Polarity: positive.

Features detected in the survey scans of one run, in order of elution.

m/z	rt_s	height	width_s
512.500	1034	1.2e2	15
464.402	1034	1.2e2	3
380.318	1034	9.4e1	14
653.555	1035	1.5e2	4
627.512	1035	1.4e2	6
411.350	1035	9.8e1	13
705.527	1035	8.5e1	4
217.100	1035	8.4e1	30
430.317	1035	5.7e1	8
612.179	1035	4.1e1	5
660.613	1035	1.4e2	8
500.401	1035	9.3e1	13
511.387	1035	8.5e1	11
527.532	1035	5.6e1	9
915.744	1035	5.4e1	4
735.566	1035	5.3e1	5
753.638	1035	4.9e1	5
532.460	1036	1.5e2	4
423.344	1036	1.5e2	7
664.624	1036	1.4e2	3
513.404	1036	1.4e2	5
728.600	1036	9.7e1	12
713.598	1036	8.4e1	4
484.483	1036	6.7e1	13
718.551	1036	6.1e1	6
544.452	1036	1.3e2	5
540.439	1036	1.3e2	8
443.330	1036	1.2e2	15
322.293	1036	4.4e1	9
405.312	1037	1.5e2	49
653.542	1037	1.4e2	6
540.539	1037	1.2e2	3
488.390	1037	1.1e2	31
512.509	1037	1.1e2	6
486.393	1037	9.4e1	4
431.319	1037	7.9e1	7
675.526	1037	7.5e1	4
906.717	1037	5.2e1	7
565.526	1037	1.6e2	13
480.427	1037	1.4e2	10
698.599	1037	1.2e2	6
676.650	1037	1.2e2	10
749.545	1037	5.1e1	4
291.249	1037	5.0e1	6
835.631	1037	4.9e1	6
702.683	1037	4.8e1	4
416.303	1037	4.6e1	7
542.549	1037	4.6e1	4
961.794	1037	3.9e1	4
678.651	1038	1.2e2	5
637.631	1038	9.1e1	8
394.333	1038	8.9e1	5
639.546	1038	1.5e2	4
512.412	1038	1.5e2	3
217.103	1038	9.6e1	3
713.590	1038	8.5e1	3
420.330	1038	8.5e1	3
929.774	1038	4.8e1	4
413.278	1039	5.9e1	5
971.815	1039	3.9e1	5
596.595	1039	1.6e2	5
575.508	1039	1.5e2	6
391.286	1039	1.5e2	8
712.615	1039	1.1e2	7
669.566	1039	9.7e1	7
368.298	1039	5.7e1	8
418.319	1039	5.4e1	9
584.495	1040	1.6e2	5
497.464	1040	1.1e2	11
402.289	1040	6.3e1	9
664.639	1040	1.3e2	4
383.328	1040	8.8e1	8
434.351	1040	5.4e1	4
646.610	1041	1.4e2	9
415.298	1041	1.2e2	9
102.089	1041	1.0e2	60
427.293	1041	7.1e1	9
707.490	1041	6.4e1	3
368.303	1041	5.2e1	5
829.662	1041	3.8e1	5
417.307	1041	1.4e2	36
671.559	1041	1.4e2	17
712.604	1041	1.2e2	5
683.565	1041	1.1e2	9
511.488	1041	9.9e1	3
595.469	1041	9.7e1	4
498.483	1041	9.4e1	3
680.473	1041	9.2e1	4
748.549	1041	7.5e1	5
406.320	1041	7.5e1	13
426.382	1041	6.4e1	6
716.679	1041	6.3e1	7
215.121	1041	4.8e1	5
695.515	1042	1.6e2	5
613.516	1042	1.5e2	22
530.445	1042	1.3e2	6
639.533	1042	1.3e2	3
443.327	1042	1.2e2	13
516.427	1042	1.1e2	3
448.365	1042	8.7e1	17
768.641	1042	6.9e1	4
611.622	1042	6.3e1	5
640.551	1042	1.3e2	9
525.501	1042	1.2e2	16
658.616	1042	1.0e2	4
413.372	1042	5.6e1	8
581.559	1043	1.3e2	4
595.578	1043	1.3e2	7
525.405	1043	9.0e1	11
512.510	1043	9.0e1	5
411.356	1043	8.2e1	3
790.584	1043	7.3e1	9
313.233	1043	6.6e1	11
349.282	1043	4.8e1	12
512.407	1043	1.6e2	15
466.410	1043	1.3e2	9
740.631	1043	8.6e1	6
537.403	1043	7.8e1	3
707.511	1043	7.7e1	4
626.544	1044	1.6e2	6
641.539	1044	1.5e2	7
540.435	1044	1.1e2	10
701.579	1044	1.1e2	3
610.508	1044	1.1e2	8
651.545	1044	9.6e1	6
612.164	1044	6.9e1	4
722.540	1044	6.7e1	6
597.609	1044	6.3e1	5
675.642	1044	6.3e1	5
331.203	1044	4.5e1	11
668.571	1044	1.1e2	4
609.604	1044	9.7e1	8
948.732	1044	9.1e1	7
691.568	1044	7.5e1	4
704.687	1044	7.4e1	4
472.371	1044	6.3e1	4
627.518	1045	1.5e2	4
438.377	1045	1.4e2	24
439.388	1045	1.4e2	8
526.516	1045	1.4e2	3
688.647	1045	1.0e2	4
448.371	1045	9.8e1	5
692.676	1045	8.7e1	5
399.308	1045	8.1e1	8
905.701	1045	7.7e1	8
715.579	1045	7.6e1	4
909.643	1045	7.4e1	5
570.580	1045	4.7e1	4
610.614	1046	1.4e2	4
541.430	1046	1.2e2	5
697.578	1046	1.0e2	13
512.499	1046	1.0e2	4
554.436	1046	7.7e1	5
702.679	1046	6.9e1	3
921.734	1046	5.2e1	4
425.365	1046	1.1e2	5
476.401	1046	1.1e2	5
436.366	1046	8.1e1	4
596.599	1047	1.6e2	9
424.359	1047	1.5e2	52
670.571	1047	1.5e2	23
558.474	1047	1.4e2	12
684.584	1047	1.3e2	3
516.427	1047	1.2e2	3
462.382	1047	1.1e2	15
397.334	1047	1.1e2	24
497.387	1047	1.1e2	5
433.338	1047	9.7e1	5
381.311	1047	9.3e1	7
511.388	1047	8.4e1	4
790.596	1047	7.1e1	6
920.720	1047	5.1e1	6
645.551	1047	1.5e2	6
657.544	1047	1.3e2	13
502.405	1047	1.1e2	33
688.534	1047	1.1e2	5
498.494	1047	8.0e1	6
724.619	1047	7.8e1	3
455.342	1047	7.3e1	4
426.380	1047	6.3e1	6
874.677	1047	5.6e1	2
377.308	1047	4.8e1	6
395.328	1048	1.5e2	25
726.616	1048	1.3e2	21
511.481	1048	1.1e2	7
514.418	1048	1.1e2	8
717.556	1048	9.0e1	5
460.357	1048	8.8e1	24
747.564	1048	8.2e1	12
420.331	1048	8.1e1	4
759.585	1048	6.6e1	5
704.533	1048	6.4e1	6
760.574	1048	6.0e1	4
739.607	1048	6.0e1	9
772.242	1048	5.8e1	5
788.610	1048	5.8e1	7
413.267	1048	4.9e1	7
402.283	1048	4.7e1	6
613.505	1048	1.5e2	12
492.432	1048	1.4e2	8
